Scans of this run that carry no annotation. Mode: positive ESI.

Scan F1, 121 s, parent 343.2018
Ion m/z, RA
79.022, 5
96.045, 8
96.081, 8
114.092, 100
115.095, 9
144.081, 6
158.096, 26
182.096, 22
209.163, 7
228.160, 9
244.154, 7
325.189, 7
326.198, 12
343.201, 73

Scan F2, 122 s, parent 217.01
Ion m/z, RA
61.011, 14
139.000, 7
157.011, 100
161.096, 6

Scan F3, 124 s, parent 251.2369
Ion m/z, RA
55.055, 22
67.055, 40
69.070, 40
81.070, 100
83.086, 37
95.086, 95
97.102, 33
107.086, 13
109.101, 47
114.092, 14
121.101, 14
123.117, 20
137.132, 14
251.237, 19

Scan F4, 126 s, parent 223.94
Ion m/z, RA
62.019, 20
107.049, 33
135.044, 18
162.031, 14
163.039, 63
164.043, 9
165.007, 6
179.034, 8
190.026, 80
191.030, 14
195.065, 10
207.029, 13
208.036, 100
209.040, 13

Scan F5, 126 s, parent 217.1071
Ion m/z, RA
55.055, 9
83.050, 18
85.065, 4
87.044, 5
89.060, 9
101.060, 14
111.044, 66
127.075, 8
129.055, 8
155.070, 100
156.074, 7
157.011, 21
173.081, 44
217.107, 23

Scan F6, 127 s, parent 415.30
Ion m/z, RA
114.092, 100
115.095, 12
132.102, 5
227.175, 6
228.159, 24
229.163, 6
245.186, 7
341.241, 5

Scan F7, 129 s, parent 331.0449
Ion m/z, RA
271.024, 13
299.018, 100
300.022, 12
316.021, 50
317.025, 6
331.045, 57

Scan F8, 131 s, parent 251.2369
Ion m/z, RA
55.055, 25
57.071, 13
67.055, 38
69.070, 39
81.070, 93
83.086, 36
95.086, 100
97.101, 27
109.101, 47
121.101, 18
123.117, 19
135.117, 14
137.132, 14
251.237, 16

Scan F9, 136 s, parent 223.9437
Ion m/z, RA
62.019, 65
71.930, 10
135.044, 8
155.975, 13
162.031, 10
163.039, 32
165.006, 25
177.957, 8
179.034, 8
190.026, 65
191.029, 11
207.028, 16
208.036, 100
209.040, 16

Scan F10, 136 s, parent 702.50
Ion m/z, RA
701.493, 100
702.496, 92

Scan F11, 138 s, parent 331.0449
Ion m/z, RA
271.024, 14
299.018, 100
300.022, 13
316.021, 51
317.024, 5
331.045, 57

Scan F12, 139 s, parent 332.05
Ion m/z, RA
271.024, 18
272.027, 5
299.018, 100
300.022, 39
316.021, 56
317.025, 18
332.048, 22

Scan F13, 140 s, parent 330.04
Ion m/z, RA
271.023, 14
299.018, 100
315.013, 10
316.021, 48
330.037, 7

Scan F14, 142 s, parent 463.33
Ion m/z, RA
64.028, 1
114.091, 3
299.018, 6
300.022, 1
316.021, 2
331.044, 17
332.048, 2
463.325, 100

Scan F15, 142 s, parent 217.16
Ion m/z, RA
57.071, 4
114.092, 100
115.095, 14
157.011, 23

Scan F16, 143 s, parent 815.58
Ion m/z, RA
814.577, 96
815.581, 100

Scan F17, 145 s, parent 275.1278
Ion m/z, RA
107.050, 51
143.086, 24
145.101, 24
159.117, 33
169.101, 68
173.096, 36
183.117, 41
187.112, 77
197.096, 31
201.127, 37
211.112, 42
215.107, 100
229.122, 67
257.118, 19

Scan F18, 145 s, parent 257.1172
Ion m/z, RA
105.070, 21
143.086, 19
157.101, 17
159.117, 25
169.101, 26
183.117, 46
185.132, 14
187.112, 100
197.096, 15
197.975, 14
201.128, 26
211.112, 21
215.107, 16
229.122, 32

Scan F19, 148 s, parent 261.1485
Ion m/z, RA
97.065, 33
133.101, 90
135.080, 64
143.085, 59
155.070, 39
157.101, 36
163.075, 78
171.117, 66
183.116, 58
187.112, 34
197.132, 62
201.127, 66
215.143, 100
261.152, 60

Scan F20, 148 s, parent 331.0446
Ion m/z, RA
271.023, 15
299.018, 100
300.022, 13
316.021, 53
317.025, 5
331.044, 57

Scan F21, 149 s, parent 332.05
Ion m/z, RA
271.023, 18
272.027, 5
299.018, 100
300.022, 40
301.025, 4
316.021, 54
317.024, 19
332.048, 22

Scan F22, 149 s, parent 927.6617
Ion m/z, RA
927.662, 100

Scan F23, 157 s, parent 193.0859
Ion m/z, RA
147.080, 25
175.075, 100
176.078, 9
193.086, 16

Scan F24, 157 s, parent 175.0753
Ion m/z, RA
91.055, 63
107.049, 10
115.054, 10
117.070, 21
119.086, 12
132.057, 22
135.080, 5
147.080, 100
148.084, 7
160.052, 17
175.075, 55

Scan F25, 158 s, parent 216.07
Ion m/z, RA
61.011, 11
105.070, 6
134.979, 5
139.000, 7
147.080, 5
157.011, 100
161.096, 8
175.076, 8
216.071, 26

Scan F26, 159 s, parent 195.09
Ion m/z, RA
147.080, 6
148.084, 27
175.076, 8
176.079, 100
177.081, 18

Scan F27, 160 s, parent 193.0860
Ion m/z, RA
147.080, 25
175.075, 100
176.079, 8
193.086, 16

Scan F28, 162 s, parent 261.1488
Ion m/z, RA
97.065, 18
105.070, 19
107.086, 45
111.081, 19
135.080, 100
143.086, 32
145.065, 19
163.075, 52
171.117, 32
183.117, 23
197.132, 31
201.127, 22
215.143, 33
261.149, 32

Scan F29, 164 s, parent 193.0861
Ion m/z, RA
147.080, 24
175.075, 100
176.079, 7
193.086, 14

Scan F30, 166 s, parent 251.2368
Ion m/z, RA
55.055, 21
64.056, 13
67.055, 34
69.070, 39
81.070, 92
83.086, 41
93.070, 13
95.086, 100
97.101, 28
109.101, 49
121.101, 22
123.117, 15
135.117, 16
251.237, 18

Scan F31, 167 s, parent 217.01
Ion m/z, RA
61.011, 13
105.070, 5
139.000, 7
147.080, 5
155.070, 4
157.011, 100
161.096, 9
174.984, 4
217.014, 5

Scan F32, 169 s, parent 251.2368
Ion m/z, RA
55.055, 18
67.055, 35
69.070, 44
81.070, 84
83.086, 39
93.070, 12
95.086, 100
97.101, 28
107.086, 16
109.101, 43
121.101, 19
123.117, 16
135.117, 16
251.237, 19

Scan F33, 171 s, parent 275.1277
Ion m/z, RA
143.085, 22
145.101, 23
159.117, 30
169.101, 59
173.096, 35
183.117, 40
187.112, 72
197.096, 33
200.083, 16
201.127, 30
211.111, 33
215.106, 100
229.122, 55
275.128, 18

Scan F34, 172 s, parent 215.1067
Ion m/z, RA
105.070, 14
131.085, 8
143.085, 15
145.065, 9
145.101, 29
159.117, 20
169.101, 100
170.105, 12
171.116, 11
173.096, 18
187.112, 26
197.096, 17
200.083, 69
215.107, 89

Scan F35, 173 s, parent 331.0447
Ion m/z, RA
271.023, 14
299.018, 100
300.022, 13
315.013, 11
316.021, 53
317.024, 6
331.044, 57

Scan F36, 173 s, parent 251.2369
Ion m/z, RA
55.055, 24
67.055, 35
69.070, 43
81.070, 96
83.086, 41
93.070, 12
95.086, 100
97.102, 37
107.086, 14
109.101, 46
121.101, 23
123.117, 17
135.117, 18
251.237, 18

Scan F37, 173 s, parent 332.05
Ion m/z, RA
271.023, 17
272.027, 6
299.018, 100
300.022, 40
301.025, 4
316.021, 55
317.024, 20
332.048, 22

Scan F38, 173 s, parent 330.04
Ion m/z, RA
271.023, 14
299.018, 100
315.013, 27
316.021, 52
330.036, 20

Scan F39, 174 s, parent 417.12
Ion m/z, RA
79.022, 15
105.070, 9
131.049, 21
132.057, 57
133.066, 16
160.052, 41
161.024, 10
161.060, 100
175.075, 14
177.055, 11
180.078, 10
192.078, 61
207.029, 27
367.081, 33

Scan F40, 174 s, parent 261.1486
Ion m/z, RA
93.070, 26
105.070, 30
119.086, 23
121.065, 24
131.086, 58
145.101, 19
157.101, 26
159.081, 19
173.096, 24
183.117, 41
197.133, 29
201.128, 70
215.143, 64
243.138, 100

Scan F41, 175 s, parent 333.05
Ion m/z, RA
272.027, 17
273.030, 4
299.019, 9
300.022, 100
301.024, 32
317.025, 55
318.027, 18
333.050, 19

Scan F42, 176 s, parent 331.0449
Ion m/z, RA
271.023, 15
299.018, 100
300.022, 12
315.013, 11
316.021, 52
317.025, 5
331.045, 57

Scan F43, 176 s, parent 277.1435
Ion m/z, RA
93.070, 7
119.086, 10
143.085, 12
145.101, 10
157.101, 66
171.117, 100
172.120, 9
185.133, 19
199.112, 27
213.127, 25
215.143, 19
217.122, 52
231.138, 28
259.133, 10

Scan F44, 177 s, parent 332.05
Ion m/z, RA
271.023, 16
272.027, 4
299.018, 100
300.022, 37
316.021, 57
317.024, 19
332.048, 21

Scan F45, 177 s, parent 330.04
Ion m/z, RA
271.024, 13
299.018, 100
315.013, 27
316.021, 52
330.036, 19

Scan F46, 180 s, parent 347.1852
Ion m/z, RA
121.065, 39
121.101, 100
135.080, 37
147.080, 40
149.096, 91
175.075, 75
185.096, 33
187.111, 46
193.086, 49
203.106, 39
241.158, 35
283.169, 47
286.932, 43
301.180, 33

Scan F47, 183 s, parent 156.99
Ion m/z, RA
74.938, 10
78.997, 16
97.008, 31
106.992, 91
115.964, 36
116.005, 10
125.002, 100
126.955, 5
133.974, 6

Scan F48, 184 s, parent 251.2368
Ion m/z, RA
55.055, 20
67.055, 38
69.070, 37
81.070, 85
83.086, 33
95.086, 100
97.101, 26
107.086, 14
109.101, 40
121.101, 17
123.117, 19
135.117, 14
149.132, 12
251.236, 15

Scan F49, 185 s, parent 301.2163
Ion m/z, RA
62.019, 77
83.086, 45
97.101, 89
107.086, 33
131.086, 93
145.101, 50
157.101, 32
159.117, 100
171.117, 51
173.132, 40
185.132, 47
203.106, 34
283.205, 56
301.216, 96

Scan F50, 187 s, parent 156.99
Ion m/z, RA
74.938, 11
78.997, 16
97.008, 28
106.992, 88
115.964, 41
116.005, 9
125.002, 100
126.955, 5
133.974, 7

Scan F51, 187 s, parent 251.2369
Ion m/z, RA
55.055, 22
67.055, 41
69.070, 39
81.070, 95
83.086, 39
93.070, 13
95.086, 100
97.101, 34
107.086, 15
109.101, 54
121.101, 21
123.117, 17
135.117, 16
251.237, 21

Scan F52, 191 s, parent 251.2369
Ion m/z, RA
55.055, 22
67.055, 38
69.070, 43
81.070, 88
83.086, 41
93.070, 14
95.086, 100
97.101, 30
107.086, 17
109.101, 43
121.101, 19
123.117, 22
135.117, 20
251.236, 21

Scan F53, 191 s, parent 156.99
Ion m/z, RA
74.938, 12
78.997, 16
97.008, 28
106.992, 92
115.964, 43
116.005, 9
125.003, 100
126.955, 5
133.975, 8

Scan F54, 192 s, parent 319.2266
Ion m/z, RA
69.070, 100
95.086, 27
105.070, 18
107.086, 22
109.102, 17
119.085, 21
121.101, 22
135.080, 27
145.101, 23
201.164, 19
255.210, 28
283.205, 47
301.216, 35
319.227, 22

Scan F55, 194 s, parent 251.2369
Ion m/z, RA
55.055, 18
67.055, 38
69.070, 47
81.070, 88
83.086, 40
93.070, 12
95.086, 100
97.101, 33
109.101, 44
121.101, 20
123.117, 20
135.117, 20
137.132, 13
251.236, 18

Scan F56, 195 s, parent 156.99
Ion m/z, RA
74.938, 13
78.997, 15
92.948, 4
97.008, 29
106.992, 91
115.964, 43
116.005, 8
125.002, 100
126.955, 5
133.975, 8

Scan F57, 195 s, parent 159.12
Ion m/z, RA
55.935, 80
72.938, 13
88.969, 14
90.948, 19
106.992, 17
107.951, 15
114.972, 10
117.960, 22
125.003, 19
128.951, 100
135.945, 50
146.961, 31
153.956, 17
159.117, 64

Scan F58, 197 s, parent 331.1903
Ion m/z, RA
97.065, 31
107.086, 38
109.065, 74
123.044, 65
123.080, 37
133.101, 43
135.080, 100
149.096, 32
159.117, 34
187.111, 55
189.127, 37
199.111, 32
201.127, 32
299.018, 40

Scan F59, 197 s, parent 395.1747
Ion m/z, RA
98.097, 100
182.154, 18
311.117, 50
312.119, 6

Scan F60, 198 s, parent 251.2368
Ion m/z, RA
55.055, 19
67.055, 39
69.070, 39
81.070, 92
83.086, 44
93.070, 12
95.086, 100
97.102, 30
107.086, 13
109.101, 46
121.101, 17
123.117, 23
135.117, 16
251.236, 17

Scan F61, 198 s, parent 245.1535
Ion m/z, RA
95.049, 12
97.065, 19
119.086, 4
143.085, 6
147.080, 7
157.101, 6
159.117, 4
166.995, 4
171.080, 6
185.096, 7
185.132, 5
217.158, 7
227.143, 22
245.153, 100

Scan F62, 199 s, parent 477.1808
Ion m/z, RA
185.133, 15
187.148, 15
203.143, 65
246.198, 20
272.049, 21
274.065, 11
282.106, 12
298.101, 16
300.117, 100
301.120, 15
329.083, 14
354.127, 31
372.138, 52
390.149, 57

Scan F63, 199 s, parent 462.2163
Ion m/z, RA
114.092, 15
375.182, 8
393.194, 13
403.178, 7
411.204, 21
421.189, 57
422.194, 10
429.214, 8
439.200, 100
440.203, 17
457.209, 7

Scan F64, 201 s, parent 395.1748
Ion m/z, RA
98.097, 100
99.100, 4
182.154, 16
311.117, 52
312.119, 6

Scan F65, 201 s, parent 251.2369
Ion m/z, RA
55.055, 20
67.055, 40
69.070, 43
81.070, 90
83.086, 38
93.070, 14
95.086, 100
97.101, 28
107.086, 17
109.101, 47
121.101, 19
123.117, 20
135.117, 13
251.237, 21

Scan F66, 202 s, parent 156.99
Ion m/z, RA
74.938, 12
78.997, 16
97.008, 29
106.992, 86
115.964, 41
116.005, 6
125.003, 100
126.955, 5
133.975, 7

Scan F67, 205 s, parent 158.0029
Ion m/z, RA
55.935, 32
78.997, 19
88.969, 6
90.948, 7
97.008, 26
106.992, 100
107.951, 7
115.964, 12
117.960, 10
125.003, 87
128.951, 44
135.945, 23
146.961, 11
153.956, 6

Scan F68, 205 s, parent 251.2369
Ion m/z, RA
55.055, 22
67.055, 41
69.070, 46
81.070, 90
83.086, 44
93.070, 12
95.086, 100
97.101, 29
107.086, 16
109.101, 51
121.101, 21
123.117, 18
135.117, 16
251.236, 22

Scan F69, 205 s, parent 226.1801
Ion m/z, RA
55.055, 24
57.071, 21
67.055, 25
69.070, 35
81.070, 66
83.086, 77
93.070, 27
95.086, 58
97.101, 49
107.086, 43
121.101, 36
163.148, 58
180.174, 100
226.180, 28

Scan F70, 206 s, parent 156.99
Ion m/z, RA
74.938, 12
78.997, 16
92.948, 4
97.008, 29
106.992, 90
115.964, 44
116.005, 7
125.003, 100
126.955, 5
133.975, 8

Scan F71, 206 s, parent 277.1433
Ion m/z, RA
119.086, 9
143.085, 14
145.101, 9
157.101, 75
171.117, 100
172.120, 11
185.132, 19
195.117, 8
199.111, 31
213.127, 25
215.143, 18
217.122, 51
231.138, 30
259.133, 11

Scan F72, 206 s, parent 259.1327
Ion m/z, RA
143.085, 18
157.101, 53
171.117, 57
181.101, 16
185.132, 22
195.117, 20
199.111, 100
200.116, 14
207.876, 12
213.127, 69
217.123, 11
231.138, 12
241.122, 21
259.133, 23

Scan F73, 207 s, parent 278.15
Ion m/z, RA
81.070, 12
143.085, 15
157.101, 68
158.104, 19
171.117, 100
172.120, 26
185.132, 18
199.112, 28
213.127, 25
215.143, 17
217.122, 50
218.126, 14
231.138, 26
259.133, 12

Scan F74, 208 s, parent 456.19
Ion m/z, RA
64.087, 1
64.091, 3
456.192, 100

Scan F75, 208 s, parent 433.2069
Ion m/z, RA
55.055, 6
83.050, 9
111.044, 24
127.075, 6
155.070, 100
156.074, 5
173.081, 19
217.107, 8

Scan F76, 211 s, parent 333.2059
Ion m/z, RA
69.070, 100
95.086, 73
105.070, 92
107.086, 74
109.101, 66
119.086, 81
121.101, 62
131.086, 58
145.101, 72
157.101, 74
159.117, 69
171.117, 93
173.133, 53
185.132, 72

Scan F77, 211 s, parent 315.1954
Ion m/z, RA
69.070, 100
95.086, 52
105.070, 64
107.086, 45
109.101, 41
119.086, 52
121.101, 49
131.086, 43
133.101, 42
145.101, 49
157.101, 51
159.117, 49
171.117, 46
185.132, 46

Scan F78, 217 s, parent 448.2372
Ion m/z, RA
84.960, 43
102.970, 4
269.225, 5
369.192, 5
371.188, 13
389.201, 27
407.209, 53
408.213, 5
425.220, 100
426.223, 17
443.229, 6

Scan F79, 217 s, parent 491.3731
Ion m/z, RA
95.086, 19
107.086, 13
109.101, 21
119.086, 20
121.101, 39
133.101, 24
135.117, 17
145.101, 36
147.117, 26
161.132, 13
187.148, 50
189.164, 21
205.158, 21
251.164, 100

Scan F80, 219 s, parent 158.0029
Ion m/z, RA
55.935, 31
72.938, 5
78.997, 19
90.948, 6
97.008, 24
106.992, 100
107.951, 6
114.972, 5
115.964, 14
117.960, 10
125.003, 87
128.951, 41
135.945, 20
146.961, 10

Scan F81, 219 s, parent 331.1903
Ion m/z, RA
107.086, 81
131.086, 28
135.080, 100
157.101, 25
163.076, 42
169.101, 47
171.117, 26
195.117, 45
197.132, 26
213.127, 26
225.164, 29
285.184, 41
285.852, 42
299.017, 29

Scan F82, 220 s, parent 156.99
Ion m/z, RA
74.938, 13
78.997, 16
92.948, 5
97.008, 31
106.992, 92
115.964, 51
116.005, 6
125.003, 100
126.955, 4
133.975, 9

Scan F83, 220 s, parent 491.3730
Ion m/z, RA
95.086, 18
109.101, 26
119.086, 24
121.101, 49
123.117, 16
133.101, 20
135.117, 25
145.101, 36
147.117, 28
161.132, 19
187.148, 56
189.164, 24
205.159, 23
251.164, 100

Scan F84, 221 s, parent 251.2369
Ion m/z, RA
55.055, 17
57.071, 13
67.055, 37
69.070, 48
81.070, 85
83.086, 37
93.070, 13
95.086, 100
97.102, 22
107.086, 13
109.101, 43
121.101, 22
135.117, 14
251.237, 21

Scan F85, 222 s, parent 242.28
Ion m/z, RA
56.965, 1
84.960, 8
142.159, 13
162.973, 2
164.970, 2
180.984, 3
181.998, 4
182.979, 2
184.206, 4
186.221, 8
200.007, 2
208.883, 5
236.879, 2
242.284, 100

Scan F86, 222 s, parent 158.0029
Ion m/z, RA
55.935, 28
74.938, 5
78.998, 20
90.948, 6
97.008, 24
106.992, 100
107.951, 6
115.964, 14
117.960, 11
125.003, 81
128.951, 39
135.945, 20
146.961, 9
153.956, 5

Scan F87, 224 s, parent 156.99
Ion m/z, RA
74.938, 15
78.997, 16
92.949, 5
97.008, 31
106.992, 90
115.964, 53
116.005, 5
125.003, 100
126.956, 4
133.975, 10

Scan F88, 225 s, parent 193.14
Ion m/z, RA
100.076, 7
119.049, 100
120.052, 16
193.142, 13

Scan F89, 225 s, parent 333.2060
Ion m/z, RA
93.070, 43
105.070, 37
107.086, 73
119.086, 100
121.101, 75
133.101, 46
135.080, 49
149.096, 86
161.096, 56
165.091, 68
171.116, 34
173.132, 32
179.106, 35
255.174, 41

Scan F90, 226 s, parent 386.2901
Ion m/z, RA
72.081, 15
81.070, 11
86.097, 13
88.076, 100
114.092, 10
123.117, 25
170.154, 9

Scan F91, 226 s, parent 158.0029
Ion m/z, RA
55.935, 27
74.938, 5
78.998, 20
88.969, 5
90.948, 5
97.008, 22
106.992, 100
107.951, 5
115.964, 14
117.960, 11
125.003, 76
128.951, 37
135.945, 18
146.961, 8

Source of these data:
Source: Euphorbiaceae
Mass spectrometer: Q-Exactive Plus
Preparation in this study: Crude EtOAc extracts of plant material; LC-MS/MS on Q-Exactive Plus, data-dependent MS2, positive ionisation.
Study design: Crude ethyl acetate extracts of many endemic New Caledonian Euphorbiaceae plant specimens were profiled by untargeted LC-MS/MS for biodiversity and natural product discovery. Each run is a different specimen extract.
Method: Q-Exactive Plus, ddMS2, positive mode
Setting: New Caledonia
Extract: ethyl acetate
Material: plant crude extract
Dataset: New Caledonian Euphorbiaceae part2
